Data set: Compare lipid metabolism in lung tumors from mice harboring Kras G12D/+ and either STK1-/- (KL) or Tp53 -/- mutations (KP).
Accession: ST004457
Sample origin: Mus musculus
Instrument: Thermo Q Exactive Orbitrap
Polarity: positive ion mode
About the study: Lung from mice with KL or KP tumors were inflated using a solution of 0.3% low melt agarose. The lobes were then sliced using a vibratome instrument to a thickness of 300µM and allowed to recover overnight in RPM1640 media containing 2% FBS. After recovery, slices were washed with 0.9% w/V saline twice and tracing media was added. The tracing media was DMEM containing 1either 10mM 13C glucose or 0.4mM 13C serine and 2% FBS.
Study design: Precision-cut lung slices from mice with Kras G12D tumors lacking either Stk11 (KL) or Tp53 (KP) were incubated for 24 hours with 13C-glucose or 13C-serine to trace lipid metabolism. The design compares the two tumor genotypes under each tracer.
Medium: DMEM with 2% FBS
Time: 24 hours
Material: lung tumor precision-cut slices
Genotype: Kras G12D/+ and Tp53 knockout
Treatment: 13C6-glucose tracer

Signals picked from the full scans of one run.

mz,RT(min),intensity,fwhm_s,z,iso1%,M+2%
864.832,13.71,2.0e6,17,-,-,-
691.527,13.71,1.7e6,6,1,47,-
859.815,13.71,1.4e6,24,-,-,-
914.723,13.71,1.4e6,12,-,-,-
591.590,13.71,1.3e6,6,-,-,-
672.554,13.71,1.1e6,5,-,-,-
875.869,13.71,9.0e5,10,-,-,-
867.718,13.71,8.9e5,13,-,-,-
858.811,13.71,7.9e5,11,-,-,-
622.613,13.72,5.1e6,6,1,42,17
651.534,13.72,2.0e6,6,1,50,-
876.659,13.72,1.0e6,21,-,-,-
654.596,13.72,8.0e5,5,-,-,-
623.501,13.73,5.8e6,7,1,38,-
866.663,13.73,4.4e6,9,1,54,-
609.524,13.73,3.0e6,6,1,47,-
630.544,13.73,2.9e6,14,1,30,-
553.519,13.73,2.5e6,9,-,-,-
668.561,13.73,2.2e6,7,1,46,-
962.757,13.73,1.2e6,5,1,40,-
608.597,13.74,2.3e6,5,1,36,-
998.808,13.74,1.9e6,18,-,-,-
868.846,13.74,9.4e5,13,-,-,-
876.683,13.74,7.3e5,10,-,-,-
590.587,13.75,2.8e6,6,-,-,-
863.829,13.75,2.6e6,20,-,-,-
660.558,13.75,2.2e6,5,1,33,-
665.490,13.75,1.5e6,6,1,50,-
740.522,13.75,1.4e6,8,1,59,-
866.839,13.75,1.5e6,21,-,-,-
857.808,13.75,1.2e6,20,-,-,-
688.621,13.75,9.8e5,6,-,-,-
844.735,13.76,1.2e6,5,-,-,-
950.796,13.76,1.0e6,20,-,-,-
877.876,13.76,7.7e5,16,1,57,-
1004.864,13.76,7.6e5,24,-,-,-
732.590,13.77,1.3e6,7,1,55,-
919.842,13.77,1.0e6,27,-,-,-
745.692,13.77,8.1e5,10,-,-,-
826.632,13.78,4.0e6,8,1,61,21
856.805,13.78,2.5e6,24,-,-,-
984.894,13.78,1.4e6,22,1,69,-
596.551,13.78,8.0e5,5,-,-,-
997.804,13.79,5.2e6,18,-,-,-
878.759,13.79,3.7e6,14,1,65,-
743.686,13.79,3.4e6,10,-,-,-
845.737,13.79,7.8e5,5,-,-,-
895.687,13.80,2.8e6,6,1,54,-
751.713,13.80,7.3e5,13,-,-,-
594.545,13.81,8.2e6,6,1,41,-
654.618,13.81,4.4e6,8,1,45,-
1028.789,13.81,1.6e6,7,1,66,-
809.625,13.81,1.4e6,12,-,-,-
892.678,13.82,8.6e6,7,1,43,18
996.801,13.82,7.1e6,18,-,-,-
667.527,13.82,5.6e6,5,1,42,13
599.503,13.82,2.4e6,17,-,-,-
648.555,13.82,2.2e6,6,1,40,-
988.805,13.82,1.5e6,7,1,63,-
691.597,13.82,1.3e6,16,-,-,-
951.820,13.82,1.1e6,16,-,-,-
849.682,13.82,1.1e6,12,-,-,-
943.749,13.82,1.0e6,9,1,79,-
753.720,13.82,8.1e5,12,-,-,-
672.628,13.82,6.2e6,7,1,51,19
951.740,13.82,5.8e6,14,1,73,27
772.273,13.82,3.0e6,5,1,60,44
740.676,13.82,2.1e6,9,1,55,-
910.776,13.82,1.2e6,25,-,-,-
670.537,13.82,1.0e6,6,-,-,-
716.522,13.82,8.6e5,6,-,-,-
772.665,13.82,8.5e5,16,-,-,-
585.524,13.83,2.6e6,6,1,58,-
967.715,13.83,1.9e6,13,1,76,27
744.689,13.83,1.7e6,10,-,-,-
774.636,13.83,1.5e6,8,1,45,-
979.852,13.83,9.7e5,28,-,-,-
712.587,13.83,9.1e5,7,1,55,-
670.577,13.84,2.2e6,6,-,-,-
625.516,13.85,4.6e6,6,1,40,-
916.832,13.85,1.7e6,24,-,-,-
896.637,13.85,9.6e5,14,-,-,-
929.757,13.85,8.6e5,15,-,-,-
949.795,13.86,5.4e6,31,-,-,-
871.690,13.86,3.8e6,8,-,-,-
568.529,13.86,2.1e6,6,1,33,-
806.717,13.86,1.5e6,5,-,-,-
600.556,13.86,1.1e6,6,1,42,-
624.555,13.86,1.0e6,8,-,-,-
653.550,13.86,8.7e5,14,-,-,-
926.808,13.87,3.8e6,17,-,-,-
643.527,13.87,3.5e6,8,1,50,-
874.653,13.87,3.4e6,54,-,-,-
565.519,13.87,2.1e6,6,1,36,-
788.544,13.87,1.7e6,17,-,-,-
671.580,13.87,1.3e6,6,-,-,-
792.566,13.87,9.6e5,68,-,-,-
758.605,13.88,4.3e6,7,1,46,-
875.701,13.88,8.4e5,9,-,-,-
646.537,13.88,1.9e6,6,-,-,-
884.805,13.88,1.9e6,19,1,61,-
932.767,13.88,9.8e5,14,-,-,-
930.820,13.88,8.3e5,16,-,-,-
836.760,13.89,3.0e6,14,-,-,-
621.546,13.89,1.8e6,6,-,-,-
950.818,13.89,1.6e6,15,-,-,-
631.622,13.89,1.1e6,9,-,-,-
1732.462,13.89,1.1e6,7,1,87,74
885.774,13.89,1.0e6,14,-,-,-
902.780,13.90,3.0e6,13,1,61,27
875.656,13.90,1.9e6,29,-,-,-
835.793,13.90,1.7e6,18,1,28,-
600.506,13.90,9.4e5,16,-,-,-
928.775,13.90,7.9e5,13,1,73,-
801.656,13.90,7.6e5,6,-,-,-
893.699,13.91,7.7e6,12,1,58,16
579.535,13.91,5.6e6,6,1,39,-
561.524,13.91,4.4e6,6,1,45,-
808.621,13.91,2.6e6,12,-,-,-
910.821,13.91,1.8e6,38,-,-,-
942.694,13.91,1.7e6,6,1,68,-
915.795,13.91,1.5e6,15,-,-,-
729.637,13.91,1.1e6,15,-,-,-
917.835,13.91,1.1e6,26,-,-,-
1728.509,13.91,9.0e5,6,-,-,-
959.865,13.91,8.9e5,38,-,-,-
740.639,13.91,8.7e5,13,-,-,-
616.602,13.92,8.6e6,12,1,44,17
876.782,13.92,4.2e6,15,1,19,-
670.611,13.92,2.1e6,6,1,47,-
852.683,13.92,1.3e6,14,-,-,-
876.644,13.92,1.2e6,6,1,71,-
830.662,13.92,1.0e6,9,-,-,-
1005.868,13.92,7.5e5,16,-,-,-
855.744,13.93,3.1e6,14,1,59,-
834.790,13.93,2.7e6,29,-,-,-
652.641,13.93,1.7e6,6,1,40,-
776.652,13.94,3.0e6,8,1,51,18
692.655,13.94,2.0e6,6,-,-,-
970.785,13.95,3.6e6,16,-,-,-
761.579,13.95,7.2e5,13,-,-,-
688.587,13.95,4.7e6,6,1,40,12
853.716,13.95,9.9e5,7,-,-,-
916.796,13.95,9.3e5,17,-,-,-
817.763,13.95,7.7e5,3,-,-,-
834.679,13.96,6.1e6,6,1,56,17
844.712,13.96,3.1e6,4,1,48,54
914.792,13.96,2.7e6,15,-,-,-
684.649,13.96,1.7e6,5,1,42,-
728.633,13.96,1.6e6,17,-,-,-
671.561,13.96,1.1e6,4,-,-,-
693.658,13.96,1.0e6,6,-,-,-
848.727,13.96,7.9e5,4,-,-,-
798.746,13.97,3.7e6,20,-,-,-
834.771,13.97,3.1e6,4,1,42,99
799.703,13.97,1.7e6,5,-,-,-
856.675,13.97,8.0e5,7,-,-,-
853.687,13.97,7.6e5,20,-,-,-
861.774,13.97,7.2e5,15,-,-,-
632.634,13.98,7.6e6,6,1,45,30
804.721,13.98,6.9e6,6,1,40,64
832.759,13.98,5.3e6,13,-,-,-
826.740,13.98,5.0e6,12,-,-,-
650.645,13.98,4.6e6,4,1,48,26
651.532,13.98,1.5e6,5,1,46,-
884.771,13.98,1.4e6,17,-,-,-
816.760,13.98,1.4e6,4,-,-,-
920.701,13.98,9.2e5,6,-,-,-
654.658,13.98,9.1e5,5,1,48,66
971.788,13.99,2.6e6,14,-,-,-
838.783,13.99,2.5e6,6,-,-,-
808.734,13.99,1.7e6,6,1,43,68
886.783,13.99,1.4e6,15,-,-,-
636.647,13.99,1.3e6,5,1,57,47
922.707,13.99,9.8e5,8,-,-,-
611.540,13.99,8.7e5,14,-,-,-
823.757,13.99,8.1e5,10,-,-,-
846.807,13.99,7.3e5,12,-,-,-
629.550,14.00,6.2e6,6,1,47,17
667.598,14.00,2.1e6,6,1,34,-
660.629,14.00,1.9e6,7,1,52,-
918.693,14.01,2.7e6,7,1,70,-
614.576,14.01,1.0e6,6,-,-,-
681.618,14.02,8.6e6,6,-,-,-
773.653,14.02,6.2e6,6,1,43,12
838.712,14.02,3.7e6,5,1,54,-
802.669,14.02,2.7e6,6,1,47,-
921.705,14.02,1.8e6,7,-,-,-
642.618,14.02,1.6e6,5,1,57,-
636.558,14.02,1.5e6,6,1,42,-
632.560,14.02,1.4e6,7,1,48,-
923.713,14.02,1.1e6,6,1,74,41
610.613,14.02,1.1e6,4,1,49,-
626.571,14.02,1.0e6,5,-,-,-
683.626,14.02,1.0e6,5,-,-,-
615.580,14.02,9.6e5,6,-,-,-
784.622,14.02,9.4e5,11,-,-,-
658.649,14.02,7.4e5,6,-,-,-
826.721,14.02,1.8e6,6,-,-,-
682.622,14.04,3.2e6,6,-,-,-
833.759,14.05,6.9e6,9,-,-,-
1634.406,14.05,3.0e6,6,-,-,-
894.696,14.05,1.9e6,9,-,-,-
897.706,14.05,1.5e6,8,1,53,-
622.577,14.06,7.6e5,6,-,-,-
841.786,14.07,1.5e6,5,1,75,-
845.801,14.07,1.1e6,8,-,-,-
830.718,14.07,9.7e5,6,1,43,-
853.654,14.08,2.5e6,7,1,63,21
1635.409,14.08,2.1e6,6,1,87,55
838.631,14.08,8.5e5,9,1,66,-
1652.374,14.08,8.4e5,6,1,85,68
825.735,14.09,7.3e6,12,-,-,-
839.781,14.09,1.9e6,8,-,-,-
799.668,14.09,1.2e6,6,1,25,-
831.752,14.09,8.7e6,9,-,-,-
1656.408,14.09,2.0e6,6,1,121,77
843.791,14.09,1.5e6,8,1,67,-
634.652,14.13,1.3e6,6,-,-,-
586.591,14.13,1.2e6,6,-,-,-
636.628,14.13,8.8e5,6,1,51,-
618.649,14.14,1.5e6,5,-,-,-
628.633,14.14,1.5e6,6,-,-,-
620.656,14.14,1.3e6,6,1,48,-
614.636,14.14,1.2e6,6,1,58,-
612.629,14.14,9.0e5,6,1,56,-
876.659,14.14,8.0e5,16,-,-,-
587.595,14.14,7.8e5,5,-,-,-
608.616,14.15,4.9e6,4,1,36,26
644.595,14.15,3.7e6,5,1,40,15
616.643,14.15,1.4e6,6,1,51,-
632.646,14.15,1.1e6,4,1,65,-
635.656,14.15,9.7e5,3,-,-,-
1004.789,14.15,9.2e5,7,1,77,-
967.716,14.15,8.2e5,5,1,60,-
1244.219,14.15,7.6e5,3,1,110,-
626.626,14.16,4.3e6,5,1,37,-
863.697,14.16,3.6e6,9,1,60,21
893.732,14.16,2.5e6,9,1,48,22
619.652,14.16,1.1e6,7,-,-,-
880.676,14.16,7.6e5,10,1,84,-
799.749,14.16,7.3e5,6,-,-,-
664.587,14.16,5.4e6,6,1,46,-
943.748,14.16,1.7e6,19,1,73,-
890.722,14.16,1.7e6,11,1,57,-
640.673,14.16,1.4e6,5,-,-,-
647.561,14.16,1.4e6,5,-,-,-
523.472,14.16,7.8e5,5,-,-,-
556.538,14.17,4.1e6,6,1,18,17
907.259,14.17,1.6e6,5,-,-,-
940.738,14.17,1.1e6,18,1,73,-
636.657,14.18,2.2e6,8,-,-,-
1017.764,14.18,9.0e5,12,-,-,-
819.668,14.19,1.3e6,8,1,45,-
1292.216,14.19,1.1e6,4,1,100,57
677.654,14.20,2.2e6,5,1,46,-
908.257,14.20,1.4e6,5,1,51,-
1270.235,14.20,1.0e6,6,1,95,79
906.260,14.21,1.8e6,6,-,-,-
1325.277,14.21,1.4e6,5,1,86,38
1303.296,14.21,1.1e6,5,1,97,56
721.590,14.21,9.1e5,18,-,-,-
876.683,14.21,8.1e5,8,-,-,-
932.846,14.22,5.7e6,34,-,-,-
654.666,14.22,3.0e6,8,-,-,-
622.578,14.22,2.8e6,5,1,34,-
686.585,14.22,2.8e6,6,1,54,-
818.664,14.22,2.4e6,10,-,-,-
660.669,14.22,1.3e6,6,1,49,-
821.674,14.22,1.2e6,6,-,-,-
658.661,14.22,1.1e6,7,-,-,-
1296.251,14.23,6.3e6,5,-,-,-
570.545,14.23,5.7e6,5,1,39,-
553.519,14.23,4.5e6,6,1,37,-
612.608,14.23,4.0e6,6,1,46,-
707.677,14.23,2.8e6,8,1,46,-
891.860,14.23,1.4e6,19,-,-,-
662.676,14.23,1.2e6,6,-,-,-
640.651,14.23,9.4e5,8,1,60,-
934.852,14.23,1.3e6,31,-,-,-
642.658,14.23,1.1e6,7,-,-,-
720.590,14.23,7.2e5,26,-,-,-
1318.233,14.24,6.3e6,5,1,94,47
1553.382,14.24,8.5e5,12,1,105,72
1297.254,14.25,6.5e6,5,1,56,-
767.695,14.25,2.5e6,11,-,-,-
1575.362,14.25,1.4e6,12,1,104,72
888.850,14.25,1.2e6,8,-,-,-
778.731,14.25,7.8e5,15,-,-,-
1534.404,14.25,7.7e5,14,1,94,-
832.775,14.27,1.1e6,6,1,58,-
769.702,14.28,8.2e6,13,-,-,-
814.713,14.28,5.8e6,6,-,-,-
824.746,14.28,5.1e6,6,1,45,59
933.849,14.28,3.5e6,29,-,-,-
847.689,14.28,2.9e6,14,-,-,-
652.660,14.28,2.7e6,6,1,57,-
771.708,14.28,1.8e6,13,1,57,65
779.735,14.28,1.6e6,11,1,53,90
828.761,14.28,1.4e6,5,1,49,68
895.874,14.28,1.3e6,18,-,-,-
783.749,14.28,8.3e5,9,-,-,-
802.632,14.29,5.0e6,10,1,55,18
766.692,14.29,3.6e6,14,-,-,-
883.773,14.29,1.3e6,18,-,-,-
892.864,14.29,1.2e6,18,-,-,-
600.606,14.29,8.3e5,11,-,-,-
933.810,14.29,8.1e5,17,-,-,-
591.575,14.29,7.3e5,6,-,-,-
852.684,14.29,2.3e6,9,-,-,-
846.730,14.29,1.9e6,8,-,-,-
777.729,14.29,1.5e6,11,-,-,-
889.853,14.29,1.4e6,19,-,-,-
887.784,14.29,1.3e6,14,-,-,-
775.722,14.29,1.1e6,10,-,-,-
768.698,14.29,1.0e6,11,-,-,-
602.612,14.29,8.7e5,5,-,-,-
908.806,14.30,7.3e6,22,1,66,-
592.578,14.30,1.6e6,5,1,62,-
893.867,14.30,1.5e6,23,1,62,-
596.591,14.30,1.3e6,5,1,37,-
793.702,14.30,1.3e6,10,-,-,-
890.858,14.30,1.3e6,19,-,-,-
600.555,14.30,1.3e6,6,1,49,-
590.571,14.30,1.1e6,6,-,-,-
836.695,14.30,1.0e6,7,-,-,-
1316.207,14.30,9.9e5,13,-,-,-
598.598,14.30,8.7e5,5,-,-,-
858.739,14.30,7.8e5,5,-,-,-
928.744,14.31,7.1e6,15,-,-,-
770.705,14.31,4.3e6,12,-,-,-
884.837,14.31,3.6e6,20,1,43,-
619.527,14.31,2.3e6,6,1,47,-
622.537,14.31,2.2e6,5,1,44,-
951.741,14.31,1.7e6,17,-,-,-
847.733,14.31,1.7e6,9,1,73,95
594.585,14.31,1.4e6,6,1,51,-
932.809,14.31,1.2e6,19,-,-,-
629.622,14.31,1.1e6,5,-,-,-
776.725,14.31,9.6e5,12,-,-,-
597.545,14.31,9.3e5,7,1,60,-
604.618,14.31,9.1e5,5,1,53,-
627.616,14.31,8.2e5,5,-,-,-
588.565,14.31,7.5e5,6,-,-,-
1001.836,14.31,7.3e5,23,-,-,-
853.687,14.32,1.4e6,9,-,-,-
887.846,14.32,1.2e6,10,-,-,-
913.762,14.32,8.1e5,10,-,-,-
790.692,14.32,7.3e5,13,-,-,-
830.654,14.33,8.4e5,8,-,-,-
952.796,14.34,8.5e5,10,1,69,-
634.631,14.35,7.4e6,6,1,43,-
840.706,14.35,5.8e6,15,-,-,-
828.647,14.35,4.4e6,7,-,-,-
753.428,14.35,3.8e6,5,1,38,-
855.759,14.35,1.5e6,8,-,-,-
851.745,14.35,1.4e6,9,1,62,105
850.741,14.35,1.1e6,9,-,-,-
565.567,14.35,9.9e5,6,-,-,-
644.665,14.35,9.3e5,7,1,45,-
673.620,14.35,8.0e5,13,-,-,-
570.585,14.35,7.9e5,4,-,-,-
566.571,14.35,7.9e5,7,-,-,-
848.758,14.35,7.3e5,10,-,-,-
671.573,14.36,7.5e6,15,1,50,15
577.517,14.36,7.0e6,6,1,37,-
636.639,14.36,3.3e6,7,1,44,-
886.779,14.36,3.1e6,20,-,-,-
943.715,14.36,3.1e6,17,1,65,26
929.748,14.36,2.5e6,15,-,-,-
558.545,14.36,1.9e6,5,1,39,-
868.733,14.36,1.6e6,9,-,-,-
638.645,14.36,1.4e6,5,-,-,-
628.551,14.36,1.1e6,7,-,-,-
1003.843,14.36,9.9e5,21,-,-,-
822.675,14.36,9.1e5,19,-,-,-
964.806,14.36,8.8e5,16,1,86,-
550.568,14.36,8.7e5,6,-,-,-
1030.805,14.36,8.7e5,10,1,57,-
552.574,14.36,8.2e5,5,-,-,-
593.491,14.36,7.7e5,5,-,-,-
870.736,14.36,3.1e6,12,-,-,-
902.759,14.36,2.6e6,15,1,63,33
540.534,14.36,2.4e6,6,1,50,-
848.693,14.36,1.9e6,14,1,78,-
828.684,14.36,1.5e6,14,1,44,-
575.571,14.36,1.4e6,5,1,30,-
664.682,14.36,1.1e6,6,1,37,85
1225.139,14.36,8.8e5,5,1,88,-
596.561,14.37,3.7e6,6,-,-,-
827.716,14.37,1.3e6,7,-,-,-
1315.204,14.37,9.4e5,13,-,-,-
646.672,14.37,8.1e5,7,-,-,-
632.570,14.37,8.0e5,6,-,-,-
548.561,14.37,7.8e5,5,-,-,-
876.647,14.38,4.5e6,7,1,56,22
832.733,14.38,3.1e6,7,1,53,33
867.729,14.38,3.1e6,10,-,-,-
808.702,14.38,8.2e5,7,1,57,-
878.700,14.39,1.2e6,7,-,-,-
